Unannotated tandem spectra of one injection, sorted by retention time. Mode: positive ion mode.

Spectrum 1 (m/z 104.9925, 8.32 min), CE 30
95.1282 29
93.1214 33
61.0848 100
60.0814 75

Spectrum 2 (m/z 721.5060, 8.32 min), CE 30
59.0611 100

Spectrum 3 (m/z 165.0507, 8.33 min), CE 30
143.0355 17
142.0348 4
125.0246 4
120.0810 100

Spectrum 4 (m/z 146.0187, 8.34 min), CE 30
128.1069 100
84.0812 83
59.9577 69

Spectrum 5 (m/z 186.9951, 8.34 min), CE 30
104.9927 100

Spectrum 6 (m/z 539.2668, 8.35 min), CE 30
539.2670 100
481.2613 12

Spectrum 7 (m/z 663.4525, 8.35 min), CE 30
551.3279 15
495.2654 100
439.2029 42
383.1402 7

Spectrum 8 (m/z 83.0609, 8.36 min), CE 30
83.0609 100
56.0501 4
55.0549 1

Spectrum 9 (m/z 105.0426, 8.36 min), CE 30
101.0338 28
64.0633 29
61.0847 100
60.0813 90
56.9771 27

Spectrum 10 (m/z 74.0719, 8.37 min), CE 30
74.0719 43
57.0455 100

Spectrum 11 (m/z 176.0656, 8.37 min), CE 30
176.0656 100

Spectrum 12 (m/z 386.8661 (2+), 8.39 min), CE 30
633.5896 14
521.4647 12
409.3392 11
382.3284 5
270.2033 8
141.1465 4
140.1433 100
58.0658 62

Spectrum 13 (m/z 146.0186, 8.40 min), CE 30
133.1483 48
128.1070 100
84.0812 70
78.0424 53
74.1042 49

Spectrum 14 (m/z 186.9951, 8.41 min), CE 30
104.9927 100

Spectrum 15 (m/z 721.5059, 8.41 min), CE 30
59.0611 100

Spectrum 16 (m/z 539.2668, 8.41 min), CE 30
539.2673 100
481.2616 13

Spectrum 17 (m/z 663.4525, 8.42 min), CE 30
551.3281 14
495.2656 100
439.2030 43
383.1403 8

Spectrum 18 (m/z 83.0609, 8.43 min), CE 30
83.0609 100
61.0200 1
56.0501 4
55.0297 1

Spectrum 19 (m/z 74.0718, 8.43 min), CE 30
74.0719 43
57.0455 100

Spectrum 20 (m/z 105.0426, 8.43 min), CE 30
84.9213 31
61.0848 100
60.0814 64

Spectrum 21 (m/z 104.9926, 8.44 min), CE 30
81.9099 39
61.0848 100
60.0814 86

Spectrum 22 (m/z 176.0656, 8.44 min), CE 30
176.0657 100
135.0027 1
117.0547 1
87.0444 1

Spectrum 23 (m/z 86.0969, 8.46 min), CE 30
86.0970 100
71.0736 6
69.0705 7
56.0502 1

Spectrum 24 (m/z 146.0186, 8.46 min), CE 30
118.0654 100
105.9646 64
77.0819 68
74.9997 73

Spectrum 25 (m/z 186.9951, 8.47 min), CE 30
104.9927 100

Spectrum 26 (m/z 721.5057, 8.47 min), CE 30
59.0611 100

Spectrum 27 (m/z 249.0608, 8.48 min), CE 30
249.0607 100
190.1338 3
117.9877 3
106.9967 1
105.9957 1
104.9926 23

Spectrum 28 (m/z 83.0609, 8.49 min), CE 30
83.0609 100
69.5592 1
68.7714 1
56.0501 4

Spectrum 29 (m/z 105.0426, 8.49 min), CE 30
99.4253 33
61.0847 71
60.0814 100

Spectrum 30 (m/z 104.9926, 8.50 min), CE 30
93.0171 55
61.0847 100
60.0813 61
59.9283 44

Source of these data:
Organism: Mus musculus
Instrument: Thermo Q Exactive HF-X Orbitrap
Material: Liver
Genotype: wild type
Extract: acetonitrile/methanol/water 4/4/2
Method: HILIC positive mode
Treatment: fed (control)
Sample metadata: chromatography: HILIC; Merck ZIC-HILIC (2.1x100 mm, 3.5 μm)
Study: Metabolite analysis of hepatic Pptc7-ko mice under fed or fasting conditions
